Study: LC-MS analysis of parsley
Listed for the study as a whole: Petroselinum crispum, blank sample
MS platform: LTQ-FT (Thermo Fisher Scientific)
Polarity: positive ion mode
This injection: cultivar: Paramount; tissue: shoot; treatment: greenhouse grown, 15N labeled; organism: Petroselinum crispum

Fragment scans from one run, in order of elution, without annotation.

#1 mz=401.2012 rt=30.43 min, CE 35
{"peak_list": [[340.389,100],[382.885,96],[384.986,83],[386.067,30],[355.440,28],[381.178,27],[220.008,25],[283.024,22],[271.978,17],[341.178,16],[271.197,16],[314.664,14],[196.937,13],[335.150,12],[239.024,11],[220.914,11],[329.334,10],[391.847,10],[279.129,10],[251.224,9],[213.237,8],[318.882,8],[301.019,7],[117.872,7],[161.166,5]]}

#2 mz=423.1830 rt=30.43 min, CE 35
{"peak_list": [[261.126,100],[262.212,3],[303.168,2]]}

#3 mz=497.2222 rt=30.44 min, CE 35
{"peak_list": [[479.168,100],[461.147,17],[166.985,16],[487.918,13],[407.184,12],[480.058,11],[349.304,10],[321.069,7],[335.213,7],[377.112,7],[421.198,6],[281.231,5],[311.321,5],[462.063,5],[435.477,4],[443.236,4],[294.984,4],[313.107,3],[364.872,3],[439.405,3],[270.875,3],[433.304,3],[453.299,3],[411.115,3],[299.240,3],[451.312,2],[469.982,2],[362.913,2],[285.140,2],[442.334,2],[331.054,2],[418.990,2],[309.280,2],[367.121,2],[216.997,1],[248.225,1]]}

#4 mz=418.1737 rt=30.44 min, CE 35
{"peak_list": [[239.129,100],[400.992,9],[400.095,2],[133.071,2]]}

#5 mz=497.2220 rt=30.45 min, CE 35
{"peak_list": [[479.277,100],[461.137,22],[480.256,15],[335.316,13],[488.359,11],[167.093,7],[311.123,6],[421.223,5],[208.948,5],[328.288,5],[367.252,5],[427.070,4],[345.655,3],[331.223,3],[365.386,3],[443.369,3],[299.058,3],[185.166,3],[349.326,2],[477.389,2],[353.067,2],[276.975,2],[464.156,2],[381.363,2],[321.334,2],[229.129,2],[346.728,2],[393.449,1],[274.898,1],[189.046,1],[327.169,1],[437.397,1],[149.147,1],[465.376,1],[307.705,1]]}

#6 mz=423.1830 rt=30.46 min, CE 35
{"peak_list": [[261.120,100],[262.231,3],[303.275,2]]}

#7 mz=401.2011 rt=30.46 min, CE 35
{"peak_list": [[239.063,100],[383.224,98],[339.047,40],[392.357,38],[373.104,34],[384.963,30],[287.107,29],[352.117,27],[357.266,21],[355.299,19],[330.870,15],[277.206,15],[307.335,13],[267.177,10],[197.106,10],[313.123,10],[231.131,10],[382.302,10],[250.828,9]]}

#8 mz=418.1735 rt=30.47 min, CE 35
{"peak_list": [[239.101,100],[401.027,8],[400.328,3],[132.996,1]]}

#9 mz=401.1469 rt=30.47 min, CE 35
{"peak_list": [[383.128,100],[355.189,95],[239.143,63],[392.342,59],[385.108,34],[365.118,31],[165.193,20],[145.044,19],[339.377,19],[382.001,18],[200.829,16],[332.943,16],[153.160,15],[319.101,15],[340.405,14],[167.085,13],[280.800,13],[204.955,12],[357.358,12],[328.995,11],[269.128,10],[238.035,9],[203.259,8]]}

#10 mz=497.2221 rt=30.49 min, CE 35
{"peak_list": [[479.204,100],[349.235,41],[461.301,21],[167.156,18],[364.720,13],[443.093,12],[317.080,12],[202.927,12],[480.165,11],[462.276,10],[313.028,9],[309.243,9],[427.456,9],[456.114,8],[419.252,8],[488.108,7],[281.192,7],[239.123,7],[476.915,7],[311.313,6],[444.448,6],[346.899,5],[459.259,5],[369.001,5],[403.038,5],[397.335,5],[439.142,4],[199.121,4],[267.202,3],[173.095,3],[292.769,3],[299.318,3],[306.978,3],[361.308,3],[179.148,2],[365.435,2]]}

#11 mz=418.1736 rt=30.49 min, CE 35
{"peak_list": [[239.096,100],[400.807,11],[133.057,1]]}

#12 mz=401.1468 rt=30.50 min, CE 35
{"peak_list": [[237.141,100],[269.074,60],[239.180,56],[314.340,54],[382.934,48],[329.229,32],[321.186,31],[259.270,31],[219.252,28],[285.231,27],[391.772,27],[355.343,25],[368.944,24],[325.108,22],[373.238,18],[315.303,17],[223.248,15],[279.262,15],[371.352,15],[273.250,15],[372.283,14],[322.075,13],[339.330,13],[381.275,12],[329.850,12],[243.215,12],[264.958,12],[310.736,10],[151.169,8]]}

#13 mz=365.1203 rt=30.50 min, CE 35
{"peak_list": [[347.271,100],[183.163,88],[319.762,82],[203.048,59],[120.963,57],[302.995,55],[356.284,25],[239.003,20],[259.036,20],[280.262,19],[271.153,17],[267.046,13],[181.143,12],[279.267,12],[216.783,8]]}

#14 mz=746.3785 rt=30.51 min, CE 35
{"peak_list": [[260.983,100],[450.972,9],[417.064,8],[414.893,7],[311.007,7],[389.071,5],[406.891,5],[657.085,4],[545.089,4],[371.135,4],[269.011,4],[708.498,4],[286.966,4],[672.640,4],[562.368,4],[710.338,3],[728.004,3],[322.178,3],[406.287,3],[302.908,2],[563.143,2],[432.423,2],[317.244,2],[669.922,2],[334.661,2],[674.943,2],[251.126,2],[388.175,2],[582.154,2],[442.041,2],[527.046,1],[546.592,1],[447.065,1],[519.297,1],[434.079,1],[424.209,1]]}

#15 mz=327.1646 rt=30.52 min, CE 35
{"peak_list": [[309.191,100],[251.031,66],[298.312,54],[270.137,22],[215.093,19],[269.330,15],[133.150,15],[177.043,14],[291.055,12],[281.285,12],[239.174,11],[165.174,11],[152.937,10],[285.040,10],[229.274,10],[283.185,9],[271.171,9],[299.341,9],[296.322,8],[286.224,8],[265.255,8],[267.166,7],[174.884,7],[233.104,6],[310.190,6],[195.207,5],[155.103,5],[284.089,5],[196.931,5],[170.987,5],[311.905,4],[99.120,4],[228.123,4],[295.254,4],[255.281,4],[221.133,4]]}

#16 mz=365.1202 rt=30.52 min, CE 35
{"peak_list": [[203.072,100],[347.255,96],[341.805,43],[188.998,40],[183.032,37],[262.985,31],[319.135,30],[349.295,25],[345.119,22],[337.163,20],[284.204,20],[114.962,19],[320.989,18],[264.088,16],[141.080,11],[139.051,10],[235.111,9],[242.229,9],[183.955,9],[199.993,7]]}

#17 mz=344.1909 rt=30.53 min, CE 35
{"peak_list": [[165.049,100],[327.056,90],[166.061,63],[327.680,56],[326.362,55],[299.261,45],[183.157,36],[213.114,21],[199.041,17],[171.178,12],[285.257,11],[269.261,10],[271.237,9],[309.115,9],[103.095,6],[103.955,6],[272.837,6],[283.096,6],[193.160,6],[246.149,5],[146.997,5],[336.038,4],[106.077,4],[187.208,3],[169.090,3],[317.335,3],[303.259,3],[233.081,3],[289.298,3]]}

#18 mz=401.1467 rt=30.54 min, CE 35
{"peak_list": [[383.139,100],[355.225,49],[239.044,37],[219.010,27],[221.180,13],[384.959,10],[274.252,9],[325.182,9],[365.284,8],[315.280,7],[385.711,7],[130.918,6],[249.159,5],[311.278,5],[150.132,5],[283.105,5],[329.821,3],[372.741,3],[338.721,3],[341.405,2]]}

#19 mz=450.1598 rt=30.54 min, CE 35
{"peak_list": [[404.285,100],[301.220,74],[320.045,65],[319.214,54],[441.293,50],[432.365,49],[302.074,49],[241.059,43],[295.009,41],[242.113,33],[150.019,33],[374.063,28],[318.083,26],[431.250,20],[312.114,18],[287.349,17],[240.125,15],[259.093,15],[131.911,14],[139.035,13],[271.306,12],[217.226,12],[223.064,12],[268.299,12],[288.176,11],[265.103,11],[328.213,11],[362.264,9],[324.186,8],[228.989,8],[414.764,7],[168.207,7],[266.148,7],[239.163,7],[283.165,7],[247.268,7]]}

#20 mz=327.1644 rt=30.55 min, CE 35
{"peak_list": [[309.095,100],[298.331,36],[250.994,35],[215.014,27],[270.268,27],[233.172,26],[239.195,19],[229.173,18],[281.269,17],[228.052,16],[269.198,16],[133.073,15],[177.176,15],[283.238,15],[310.157,10],[295.157,10],[297.054,6],[201.052,5],[246.084,5],[253.004,5],[312.336,5],[152.932,5],[294.224,5],[151.054,5],[191.169,5],[277.160,5],[204.957,5],[263.214,4],[226.186,4],[243.127,4],[197.038,4],[178.994,4],[230.268,3],[165.043,3],[325.222,3],[221.274,3]]}

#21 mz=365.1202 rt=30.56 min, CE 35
{"peak_list": [[347.224,100],[182.968,56],[319.025,26],[321.187,25],[355.674,24],[203.096,20],[189.182,20],[356.384,17],[287.167,12],[322.274,11],[134.850,9],[329.120,8],[284.046,7],[350.210,7],[120.987,6],[177.075,6],[294.298,6],[309.269,6],[275.045,5],[247.201,4],[307.298,4],[171.172,4]]}

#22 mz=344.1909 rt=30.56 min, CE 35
{"peak_list": [[166.040,100],[299.125,97],[165.113,82],[212.990,61],[271.166,24],[281.150,24],[231.205,18],[227.104,16],[315.147,14],[317.046,13],[257.245,13],[328.250,11],[174.906,11],[253.063,10],[255.273,10],[284.859,9],[269.268,9],[183.185,7],[233.078,6],[171.187,6],[244.070,6],[203.138,6],[159.197,5],[228.966,5],[283.263,4],[173.111,4],[260.817,4],[201.113,3],[243.154,3],[196.812,3]]}

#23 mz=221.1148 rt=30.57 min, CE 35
{"peak_list": [[203.010,100],[90.882,40],[185.052,29],[175.092,5],[116.955,4],[193.116,1]]}

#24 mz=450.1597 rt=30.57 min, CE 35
{"peak_list": [[300.871,100],[270.707,83],[432.126,75],[288.147,68],[258.782,61],[320.124,50],[295.039,46],[318.125,45],[150.161,31],[312.005,31],[241.008,30],[357.949,30],[138.906,25],[239.259,24],[319.339,23],[374.214,21],[434.046,20],[301.972,19],[441.013,17],[223.184,17],[294.347,15],[404.259,14],[134.109,13],[384.126,12],[338.039,12],[300.131,12],[360.096,11],[373.022,11],[378.936,11],[211.917,10],[329.244,10],[135.037,9],[180.094,8],[171.895,8],[139.995,7],[432.991,7]]}

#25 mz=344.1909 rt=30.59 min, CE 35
{"peak_list": [[164.966,100],[326.824,26],[103.023,4],[325.998,2],[133.066,1]]}

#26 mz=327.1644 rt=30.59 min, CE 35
{"peak_list": [[309.055,100],[298.263,46],[250.932,33],[270.311,24],[281.248,21],[165.058,16],[177.184,15],[232.956,14],[215.130,13],[220.944,12],[269.324,11],[228.178,9],[229.118,9],[284.995,8],[148.071,7],[197.066,6],[282.828,6],[267.101,6],[290.970,6],[310.154,5],[223.177,5],[318.225,4],[152.989,4],[170.911,4],[183.089,4],[313.153,4],[216.215,4],[293.185,4],[174.887,3],[161.037,3],[232.214,3],[239.151,3],[152.189,3],[235.073,3],[145.006,3],[212.244,2]]}

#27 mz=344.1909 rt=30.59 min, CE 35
{"peak_list": [[164.928,100],[327.088,98],[299.154,93],[166.030,77],[327.829,50],[335.860,43],[317.257,35],[309.097,32],[213.195,32],[281.256,29],[105.999,22],[241.192,21],[301.086,19],[223.194,18],[183.039,17],[102.964,14],[191.068,13],[283.236,13],[318.204,11],[219.091,10],[330.907,10],[255.139,10],[329.914,10],[285.325,8],[288.230,7],[273.242,6],[179.114,6],[267.263,5],[251.119,5],[217.168,5],[166.983,5],[155.823,5],[122.153,4],[252.995,4],[198.992,4],[202.112,4]]}

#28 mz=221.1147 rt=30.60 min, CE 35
{"peak_list": [[203.013,100],[90.978,40],[185.001,26],[175.112,4],[116.851,4],[193.076,1]]}

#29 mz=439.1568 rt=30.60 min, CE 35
{"peak_list": [[278.025,100],[277.057,53],[422.185,44],[389.381,26],[310.151,13],[219.253,10],[360.273,10],[264.310,10],[431.284,9],[234.270,7],[399.199,7],[380.292,5],[305.061,5],[218.050,4],[307.999,4],[216.096,3]]}

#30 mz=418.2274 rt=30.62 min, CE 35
{"peak_list": [[239.067,100],[400.798,11],[132.972,1]]}

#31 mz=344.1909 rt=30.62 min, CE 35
{"peak_list": [[164.977,100],[326.814,23],[326.136,4],[103.063,3],[133.073,1]]}

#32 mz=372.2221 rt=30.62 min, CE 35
{"peak_list": [[164.969,100],[132.943,3],[326.446,1]]}

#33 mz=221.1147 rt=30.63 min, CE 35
{"peak_list": [[203.020,100],[90.900,40],[185.029,26],[175.094,6],[116.921,5],[72.969,2],[166.988,1]]}

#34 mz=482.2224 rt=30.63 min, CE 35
{"peak_list": [[465.232,100],[464.120,87],[312.146,25],[320.137,25],[350.185,23],[171.025,22],[332.147,20],[332.855,20],[239.079,16],[311.136,13],[304.077,12],[244.840,11],[420.342,11],[439.739,10],[452.307,9],[302.373,9],[388.004,7],[390.096,6],[212.210,6],[363.978,5],[296.748,5],[419.210,5],[294.334,5],[285.182,5],[391.783,5],[443.436,4],[346.734,4],[262.905,4],[306.969,4],[445.457,4],[351.257,4],[281.262,4],[231.099,4],[324.123,3],[218.200,3],[267.148,3]]}

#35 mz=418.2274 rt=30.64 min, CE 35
{"peak_list": [[239.102,100],[400.972,11],[133.011,2],[400.311,1]]}

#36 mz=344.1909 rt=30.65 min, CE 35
{"peak_list": [[164.980,100],[326.798,23],[326.118,8],[102.954,3],[133.089,1]]}

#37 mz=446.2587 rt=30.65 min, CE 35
{"peak_list": [[239.066,100],[133.079,3],[177.088,1]]}

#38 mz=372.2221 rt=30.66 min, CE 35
{"peak_list": [[164.941,100],[133.037,3],[326.825,1]]}

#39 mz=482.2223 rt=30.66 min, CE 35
{"peak_list": [[465.263,100],[464.225,36],[332.212,21],[350.217,21],[332.966,15],[170.968,14],[187.080,9],[334.347,9],[301.223,9],[473.957,8],[362.175,8],[312.190,7],[410.431,7],[335.095,6],[330.736,6],[372.047,5],[436.017,5],[310.989,5],[419.410,4],[349.283,4],[453.328,4],[153.006,4],[376.095,4],[180.816,3],[210.845,3],[360.210,3],[283.031,3],[439.367,3],[393.347,3],[273.059,3],[302.092,2],[320.043,2],[462.506,2],[392.116,2],[284.302,2],[422.105,2]]}

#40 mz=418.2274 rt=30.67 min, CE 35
{"peak_list": [[239.117,100],[400.816,10],[133.108,2],[399.983,2]]}
